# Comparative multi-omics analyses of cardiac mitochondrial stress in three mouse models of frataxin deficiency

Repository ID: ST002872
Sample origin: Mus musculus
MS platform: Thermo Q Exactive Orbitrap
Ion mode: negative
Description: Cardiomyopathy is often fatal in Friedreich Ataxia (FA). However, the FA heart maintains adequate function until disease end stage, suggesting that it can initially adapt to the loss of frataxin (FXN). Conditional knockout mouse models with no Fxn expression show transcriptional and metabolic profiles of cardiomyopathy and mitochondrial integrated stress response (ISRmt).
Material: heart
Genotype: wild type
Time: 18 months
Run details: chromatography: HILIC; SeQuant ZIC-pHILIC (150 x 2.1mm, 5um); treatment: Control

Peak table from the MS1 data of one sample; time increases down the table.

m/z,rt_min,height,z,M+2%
152.936,10.78,3.4e4,-,-
181.039,10.80,2.6e5,-,-
152.023,10.80,1.8e5,-,-
244.023,10.80,8.1e4,-,-
77.566,10.80,7.7e4,-,-
154.020,10.80,7.0e4,-,-
142.998,10.80,6.7e4,-,-
145.068,10.80,5.3e4,-,-
261.076,10.80,4.9e4,-,-
317.064,10.80,4.3e4,-,-
91.029,10.80,3.8e4,-,-
109.029,10.80,3.4e4,-,-
172.025,10.80,3.0e4,-,-
118.051,10.82,2.1e5,-,-
77.567,10.82,2.0e5,-,-
691.081,10.82,1.8e5,1,-
198.054,10.82,1.6e5,-,-
174.964,10.82,1.4e5,-,-
877.157,10.82,1.2e5,-,-
135.945,10.82,1.0e5,-,-
324.123,10.82,8.7e4,-,-
147.041,10.82,8.4e4,-,-
558.064,10.82,8.1e4,-,-
601.078,10.82,7.2e4,-,-
469.123,10.82,6.9e4,-,-
246.978,10.82,6.7e4,-,-
184.986,10.82,6.5e4,-,-
170.057,10.82,6.3e4,-,-
176.961,10.82,5.0e4,-,-
238.128,10.82,4.9e4,-,-
347.103,10.82,4.8e4,-,-
77.789,10.82,4.7e4,-,-
77.679,10.82,3.9e4,-,-
171.006,10.82,3.8e4,-,-
212.928,10.84,2.3e5,-,-
288.909,10.84,2.0e5,-,-
94.990,10.84,1.9e5,-,-
248.054,10.84,1.8e5,-,-
134.943,10.84,1.3e5,-,-
169.098,10.84,1.3e5,-,-
166.039,10.84,1.2e5,-,-
202.978,10.84,1.0e5,-,-
142.973,10.84,9.4e4,-,-
195.976,10.84,9.0e4,-,-
362.103,10.84,8.6e4,-,-
346.070,10.84,8.3e4,-,-
174.953,10.84,8.1e4,-,-
287.911,10.84,6.2e4,-,-
234.931,10.84,5.9e4,-,-
72.943,10.84,5.8e4,-,-
243.099,10.84,5.8e4,-,-
691.583,10.84,5.8e4,2,-
87.973,10.84,5.7e4,-,-
151.051,10.84,5.7e4,-,-
193.979,10.84,5.6e4,-,-
168.036,10.84,5.4e4,-,-
196.065,10.84,5.1e4,-,-
213.017,10.84,4.9e4,-,-
172.958,10.86,2.5e5,-,-
152.996,10.86,1.5e5,-,-
104.031,10.86,1.4e5,-,-
188.093,10.86,1.2e5,-,-
232.925,10.86,1.2e5,-,-
96.987,10.86,8.8e4,-,-
70.946,10.86,8.3e4,-,-
140.976,10.86,8.3e4,-,-
96.922,10.86,7.7e4,-,-
112.015,10.86,6.3e4,-,-
339.063,10.86,6.0e4,-,-
130.889,10.86,5.6e4,-,-
154.993,10.86,5.4e4,-,-
229.072,10.86,4.8e4,-,-
678.096,10.86,4.7e4,-,-
137.940,10.86,4.0e4,-,-
293.176,10.86,3.6e4,-,-
152.872,10.88,2.8e5,-,-
142.009,10.88,2.0e5,-,-
252.942,10.88,1.8e5,-,-
106.039,10.88,1.7e5,-,-
104.039,10.88,1.6e5,-,-
198.954,10.88,1.2e5,-,-
332.059,10.88,1.1e5,-,-
118.918,10.88,9.9e4,-,-
272.007,10.88,9.7e4,-,-
104.007,10.88,7.4e4,-,-
104.063,10.88,6.8e4,-,-
423.033,10.88,6.8e4,-,-
108.902,10.88,6.1e4,-,-
250.093,10.88,6.0e4,-,-
254.939,10.88,6.0e4,-,-
205.046,10.88,5.2e4,-,-
154.026,10.88,4.8e4,-,-
334.056,10.88,4.7e4,-,-
184.073,10.88,3.7e4,-,-
300.120,10.88,3.5e4,-,-
155.035,10.88,3.3e4,-,-
196.986,10.88,3.3e4,-,-
307.115,10.90,2.3e5,-,-
154.869,10.90,2.0e5,-,-
146.046,10.90,1.8e5,-,-
